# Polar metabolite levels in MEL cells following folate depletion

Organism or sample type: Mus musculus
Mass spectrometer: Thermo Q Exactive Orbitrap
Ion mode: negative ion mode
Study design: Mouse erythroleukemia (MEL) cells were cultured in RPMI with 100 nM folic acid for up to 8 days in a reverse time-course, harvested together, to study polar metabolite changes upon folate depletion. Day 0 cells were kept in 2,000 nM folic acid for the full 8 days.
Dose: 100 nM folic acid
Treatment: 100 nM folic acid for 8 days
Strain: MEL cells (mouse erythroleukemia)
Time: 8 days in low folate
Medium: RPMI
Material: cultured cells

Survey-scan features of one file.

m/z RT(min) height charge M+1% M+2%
482.263 11.56 2.9e4 - - -
385.064 11.60 3.7e5 1 16 -
289.069 11.60 3.5e5 1 13 -
261.073 11.60 3.0e5 - - -
118.999 11.60 1.9e5 - - -
243.063 11.60 1.1e5 - - -
271.058 11.60 9.6e4 - - -
173.958 11.60 7.1e4 - - -
154.948 11.60 6.7e4 - - -
175.032 11.60 6.4e4 - - -
189.005 11.60 6.2e4 - - -
206.031 11.60 6.1e4 - - -
174.955 11.60 4.4e4 - - -
305.052 11.60 4.3e4 - - -
257.968 11.60 4.1e4 - - -
441.181 11.60 3.5e4 - - -
501.218 11.60 3.4e4 - - -
189.041 11.60 2.7e4 - - -
117.020 11.64 4.1e5 1 6 -
351.058 11.64 3.0e5 - - -
232.925 11.64 1.2e5 - - -
122.968 11.64 1.1e5 - - -
226.997 11.64 9.0e4 - - -
175.017 11.64 9.0e4 - - -
265.148 11.64 7.8e4 - - -
171.067 11.64 7.4e4 - - -
170.997 11.64 7.0e4 - - -
144.031 11.64 4.5e4 - - -
288.132 11.64 4.5e4 - - -
72.970 11.64 4.3e4 - - -
364.987 11.64 4.2e4 - - -
380.049 11.64 4.1e4 - - -
174.963 11.64 4.0e4 - - -
168.013 11.64 3.9e4 - - -
114.937 11.64 3.9e4 - - -
250.948 11.64 3.5e4 - - -
312.173 11.64 3.4e4 - - -
355.981 11.64 3.3e4 - - -
166.958 11.64 3.1e4 - - -
175.101 11.64 2.5e4 - - -
160.062 11.64 2.5e4 - - -
118.999 11.67 2.8e5 - - -
175.019 11.67 7.2e4 - - -
258.922 11.67 6.2e4 - - -
297.154 11.67 6.2e4 - - -
194.906 11.67 5.8e4 - - -
643.120 11.67 5.2e4 - - -
321.056 11.67 3.9e4 - - -
304.080 11.67 3.7e4 - - -
239.141 11.67 3.7e4 - - -
197.007 11.67 3.7e4 - - -
188.940 11.67 3.5e4 - - -
177.041 11.67 3.3e4 - - -
138.971 11.67 3.1e4 - - -
337.042 11.67 2.4e4 - - -
390.983 11.71 2.7e5 - - -
431.101 11.71 1.7e5 - - -
125.900 11.71 9.3e4 - - -
254.016 11.71 9.3e4 - - -
432.085 11.71 7.0e4 - - -
149.009 11.71 6.8e4 - - -
386.545 11.71 5.3e4 - - -
132.868 11.71 4.8e4 - - -
393.050 11.71 4.2e4 - - -
116.929 11.71 4.1e4 - - -
238.021 11.71 4.0e4 - - -
352.062 11.71 4.0e4 - - -
126.020 11.71 4.0e4 - - -
294.030 11.71 3.9e4 - - -
468.960 11.71 3.8e4 - - -
229.047 11.71 3.6e4 - - -
276.933 11.71 3.6e4 - - -
138.942 11.71 3.0e4 - - -
309.173 11.71 2.6e4 - - -
156.031 11.71 2.6e4 - - -
113.061 11.71 2.4e4 - - -
312.009 11.75 3.5e5 - - -
256.978 11.75 1.2e5 - - -
338.067 11.75 9.9e4 - - -
288.085 11.75 9.4e4 - - -
389.986 11.75 9.1e4 - - -
300.048 11.75 7.9e4 - - -
518.086 11.75 6.0e4 1 17 -
258.539 11.75 3.3e4 - - -
134.865 11.75 3.1e4 - - -
509.934 11.77 7.8e4 1 38 24
205.036 11.79 4.0e5 - - -
78.959 11.79 3.5e5 - - -
244.471 11.79 3.1e5 - - -
253.477 11.79 8.6e4 - - -
359.044 11.79 7.9e4 - - -
273.483 11.79 6.9e4 - - -
762.102 11.79 6.7e4 - - -
110.036 11.79 5.6e4 - - -
505.964 11.79 4.7e4 - - -
391.984 11.79 4.6e4 - - -
94.984 11.79 4.2e4 - - -
144.067 11.79 4.2e4 - - -
278.003 11.79 4.0e4 - - -
235.027 11.79 3.6e4 - - -
233.031 11.79 2.8e4 - - -
221.155 11.79 2.5e4 - - -
386.017 11.83 3.3e5 1 12 -
380.545 11.83 2.3e5 2 25 -
356.977 11.83 1.1e5 - - -
744.089 11.83 9.6e4 - - -
210.034 11.83 9.1e4 - - -
253.003 11.83 7.3e4 - - -
274.057 11.83 4.9e4 - - -
156.067 11.83 4.4e4 - - -
291.467 11.83 4.2e4 - - -
212.003 11.83 3.1e4 - - -
91.040 11.83 3.1e4 - - -
507.956 11.83 2.8e4 - - -
343.008 11.87 5.1e5 1 8 -
244.953 11.87 4.9e5 - - -
405.074 11.87 4.1e5 1 17 -
549.549 11.87 2.0e5 2 38 -
322.931 11.87 1.4e5 - - -
359.003 11.87 1.3e5 - - -
226.943 11.87 9.0e4 - - -
407.987 11.87 9.0e4 - - -
306.051 11.87 6.3e4 - - -
338.006 11.87 6.3e4 - - -
610.118 11.87 6.1e4 - - -
667.068 11.87 5.6e4 - - -
560.541 11.87 4.4e4 - - -
743.191 11.87 3.6e4 - - -
173.046 11.87 3.5e4 - - -
323.063 11.87 3.3e4 - - -
326.189 11.87 3.2e4 - - -
371.091 11.87 3.1e4 - - -
220.179 11.87 2.8e4 - - -
617.156 11.91 4.3e5 1 20 -
308.073 11.91 2.6e5 2 24 -
236.024 11.91 1.5e5 - - -
649.099 11.91 1.2e5 1 35 -
152.535 11.91 1.0e5 - - -
304.062 11.91 7.4e4 - - -
709.126 11.91 7.2e4 - - -
272.089 11.91 5.8e4 - - -
569.553 11.91 5.1e4 - - -
114.952 11.91 4.9e4 - - -
94.978 11.91 4.6e4 - - -
203.057 11.91 4.3e4 - - -
267.036 11.91 4.2e4 - - -
315.009 11.91 4.1e4 - - -
731.105 11.91 3.4e4 - - -
152.789 11.91 3.3e4 - - -
235.122 11.91 3.2e4 - - -
133.017 11.91 2.5e4 - - -
275.089 11.95 1.9e5 - - -
655.113 11.95 9.8e4 - - -
636.133 11.95 7.7e4 - - -
452.084 11.95 6.6e4 - - -
673.061 11.95 5.6e4 - - -
307.569 11.95 5.0e4 - - -
188.021 11.95 4.7e4 - - -
87.045 11.95 3.8e4 - - -
185.082 11.95 3.5e4 - - -
99.020 11.95 3.2e4 - - -
189.041 11.95 3.0e4 - - -
675.061 11.95 2.7e4 - - -
70.350 11.95 2.5e4 - - -
103.004 11.98 2.6e5 - - -
293.535 11.98 2.0e5 - - -
131.072 11.98 4.3e4 - - -
320.063 11.98 4.3e4 - - -
336.328 11.98 4.2e4 - - -
137.025 11.98 3.6e4 - - -
154.088 11.98 3.3e4 - - -
281.016 12.02 2.1e5 - - -
349.043 12.02 2.0e5 - - -
278.999 12.02 1.3e5 - - -
569.031 12.02 8.2e4 - - -
554.126 12.02 7.6e4 - - -
485.937 12.02 7.6e4 - - -
262.954 12.02 5.9e4 - - -
263.977 12.02 4.0e4 - - -
135.045 12.02 3.5e4 - - -
147.067 12.02 3.4e4 - - -
247.058 12.06 5.2e5 1 11 -
232.010 12.06 4.8e5 1 6 -
275.018 12.06 3.3e5 - - -
261.073 12.06 3.0e5 - - -
270.940 12.06 2.9e5 - - -
287.954 12.06 2.9e5 - - -
209.976 12.06 2.8e5 - - -
558.040 12.06 2.4e5 2 45 -
366.928 12.06 1.4e5 - - -
160.026 12.06 1.1e5 - - -
463.968 12.06 1.0e5 - - -
289.950 12.06 1.0e5 - - -
314.947 12.06 1.0e5 - - -
132.995 12.06 1.0e5 - - -
229.047 12.06 1.0e5 - - -
269.943 12.06 8.1e4 - - -
242.465 12.06 7.8e4 - - -
348.918 12.06 7.8e4 - - -
392.925 12.06 6.8e4 - - -
290.947 12.06 6.7e4 - - -
128.968 12.06 6.3e4 - - -
138.988 12.06 6.0e4 - - -
110.970 12.06 5.9e4 - - -
211.972 12.06 4.7e4 - - -
263.005 12.06 4.5e4 - - -
123.057 12.06 3.7e4 - - -
445.019 12.06 2.7e4 - - -
496.990 12.10 4.3e5 1 10 -
518.958 12.10 3.1e5 1 23 14
258.976 12.10 2.0e5 - - -
260.967 12.10 1.0e5 - - -
594.928 12.10 1.0e5 - - -
223.010 12.10 7.9e4 - - -
500.962 12.10 5.4e4 - - -
511.946 12.10 5.3e4 - - -
113.036 12.10 5.2e4 - - -
144.946 12.10 4.7e4 - - -
313.950 12.10 3.8e4 - - -
520.909 12.14 4.4e5 1 10 -
505.433 12.14 2.0e5 1 45 -
240.978 12.14 1.3e5 - - -
482.926 12.14 1.1e5 - - -
299.957 12.14 1.1e5 - - -
512.921 12.14 1.0e5 2 34 -
281.973 12.14 8.6e4 - - -
542.930 12.14 8.6e4 - - -
542.889 12.14 8.1e4 - - -
417.023 12.14 8.1e4 - - -
515.923 12.14 7.3e4 2 55 -
282.954 12.14 6.9e4 - - -
125.900 12.14 6.7e4 - - -
482.992 12.14 6.7e4 - - -
264.943 12.14 6.3e4 - - -
553.922 12.14 6.1e4 - - -
142.981 12.14 4.1e4 - - -
241.012 12.14 4.0e4 - - -
277.057 12.14 3.9e4 - - -
526.913 12.18 3.9e5 1 19 -
272.993 12.18 3.5e5 - - -
302.967 12.18 3.5e5 - - -
111.020 12.18 3.4e5 - - -
360.972 12.18 3.1e5 - - -
392.905 12.18 2.9e5 1 25 -
414.973 12.18 2.8e5 - - -
421.961 12.18 2.8e5 2 38 -
200.994 12.18 2.1e5 - - -
522.943 12.18 1.9e5 - - -
259.951 12.18 1.4e5 - - -
174.938 12.18 1.0e5 - - -
436.942 12.18 1.0e5 - - -
564.955 12.18 9.9e4 - - -
158.926 12.18 9.0e4 - - -
265.468 12.18 8.5e4 - - -
304.983 12.18 8.1e4 - - -
501.936 12.18 7.8e4 - - -
230.459 12.18 7.1e4 - - -
169.493 12.18 7.1e4 - - -
844.936 12.18 5.8e4 - - -
376.937 12.18 5.6e4 - - -
535.884 12.18 5.4e4 - - -
362.052 12.18 5.1e4 - - -
273.465 12.18 4.9e4 - - -
360.960 12.18 4.8e4 - - -
505.461 12.18 4.2e4 - - -
120.743 12.18 3.9e4 - - -
130.999 12.18 3.7e4 - - -
76.991 12.18 3.6e4 - - -
194.937 12.18 3.4e4 - - -
437.926 12.22 5.0e5 1 17 -
196.924 12.22 2.2e5 - - -
218.459 12.22 2.0e5 2 17 -
436.958 12.22 1.9e5 - - -
264.953 12.22 1.8e5 - - -
190.950 12.22 1.4e5 - - -
359.990 12.22 1.4e5 - - -
335.990 12.22 1.3e5 - - -
138.971 12.22 1.2e5 - - -
320.978 12.22 1.0e5 - - -
144.980 12.22 1.0e5 - - -
154.999 12.22 7.9e4 - - -
460.444 12.22 7.0e4 - - -
253.218 12.22 6.7e4 - - -
115.077 12.22 6.4e4 - - -
95.006 12.22 5.7e4 - - -
513.920 12.22 4.4e4 - - -
130.015 12.22 3.8e4 - - -
179.057 12.22 3.4e4 - - -
191.029 12.26 5.3e5 - - -
191.011 12.26 5.3e5 - - -
191.027 12.26 3.5e5 - - -
118.942 12.26 3.0e5 - - -
375.039 12.26 2.4e5 - - -
191.008 12.26 2.3e5 - - -
98.956 12.26 2.2e5 - - -
272.042 12.26 2.1e5 - - -
191.032 12.26 1.7e5 - - -
191.106 12.26 1.4e5 - - -
358.961 12.26 9.6e4 - - -
152.918 12.26 9.5e4 - - -
142.051 12.26 8.4e4 - - -
211.002 12.26 8.2e4 - - -
696.963 12.26 7.5e4 - - -
157.087 12.26 6.9e4 - - -
409.045 12.26 6.2e4 - - -
167.992 12.26 5.5e4 - - -
228.967 12.26 5.3e4 - - -
136.940 12.26 5.3e4 - - -
104.036 12.26 4.2e4 - - -
147.067 12.26 2.7e4 - - -
217.017 12.29 3.3e5 - - -
213.002 12.29 2.4e5 - - -
391.034 12.29 2.0e5 - - -
246.978 12.29 1.3e5 - - -
126.989 12.29 1.3e5 - - -
252.982 12.29 1.1e5 - - -
114.996 12.29 1.1e5 - - -
216.020 12.29 9.7e4 - - -
216.910 12.29 8.9e4 - - -
169.000 12.29 8.8e4 - - -
187.025 12.29 8.6e4 - - -
374.043 12.29 8.4e4 - - -
310.969 12.29 7.2e4 - - -
463.005 12.29 7.0e4 - - -
168.013 12.29 5.9e4 - - -
310.957 12.29 5.8e4 - - -
250.987 12.29 5.6e4 - - -
228.976 12.29 4.2e4 - - -
145.000 12.29 4.2e4 - - -
173.082 12.29 3.1e4 - - -
191.012 12.33 5.1e5 - - -
371.976 12.33 3.1e5 - - -
450.950 12.33 1.4e5 1 26 -
358.056 12.33 5.9e4 - - -
205.036 12.33 3.5e4 - - -
87.009 12.37 4.5e5 - - -
125.900 12.37 6.8e4 - - -
137.025 12.37 4.3e4 - - -
72.970 12.37 3.9e4 - - -
164.036 12.37 2.9e4 - - -
369.001 12.41 4.6e5 1 10 -
365.038 12.41 2.0e5 1 13 -
183.997 12.41 1.0e5 - - -
191.036 12.41 8.6e4 - - -
504.441 12.41 4.6e4 - - -
156.067 12.41 3.7e4 - - -
626.055 12.41 2.9e4 - - -
99.020 12.41 2.8e4 - - -
387.962 12.41 2.4e4 - - -
252.469 12.45 4.8e5 - - -
260.475 12.45 3.8e5 2 18 -
264.976 12.45 1.5e5 - - -
521.959 12.45 1.5e5 - - -
281.481 12.45 9.8e4 - - -
537.936 12.45 7.3e4 - - -
129.039 12.45 6.3e4 - - -
259.459 12.45 5.5e4 - - -
519.925 12.45 5.3e4 - - -
110.036 12.45 5.1e4 - - -
125.025 12.45 4.9e4 - - -
269.249 12.45 4.2e4 - - -
261.474 12.45 3.8e4 - - -
563.970 12.45 3.7e4 - - -
240.486 12.45 3.4e4 - - -
187.098 12.45 3.0e4 - - -
420.074 12.45 3.0e4 - - -
155.072 12.45 2.5e4 - - -
133.087 12.45 2.4e4 - - -
604.072 12.49 5.0e5 1 18 5
525.929 12.49 1.4e5 1 38 -
301.532 12.49 1.3e5 2 21 -
492.963 12.49 9.3e4 - - -
171.067 12.49 6.6e4 - - -
252.971 12.49 6.3e4 - - -
299.465 12.49 5.7e4 - - -
210.973 12.49 5.5e4 - - -
541.906 12.49 5.1e4 - - -
174.948 12.49 4.8e4 - - -
297.154 12.49 4.4e4 - - -
127.040 12.49 4.3e4 - - -
601.925 12.49 3.3e4 - - -
309.173 12.49 3.1e4 - - -
260.861 12.49 2.7e4 - - -
514.940 12.49 2.6e4 - - -
511.938 12.49 2.5e4 - - -
233.031 12.49 2.4e4 - - -
322.046 12.53 5.9e4 - - -
326.189 12.53 3.3e4 - - -
278.999 12.57 6.7e4 - - -
113.000 12.57 4.4e4 - - -
94.978 12.57 4.0e4 - - -
135.046 12.57 3.9e4 - - -
86.025 12.57 3.3e4 - - -
399.012 12.57 3.2e4 - - -
182.029 12.57 2.7e4 - - -
312.173 12.57 2.6e4 - - -
500.973 12.61 1.2e5 1 15 -
142.999 12.61 9.5e4 - - -
385.064 12.61 4.8e4 - - -
175.033 12.61 4.0e4 - - -
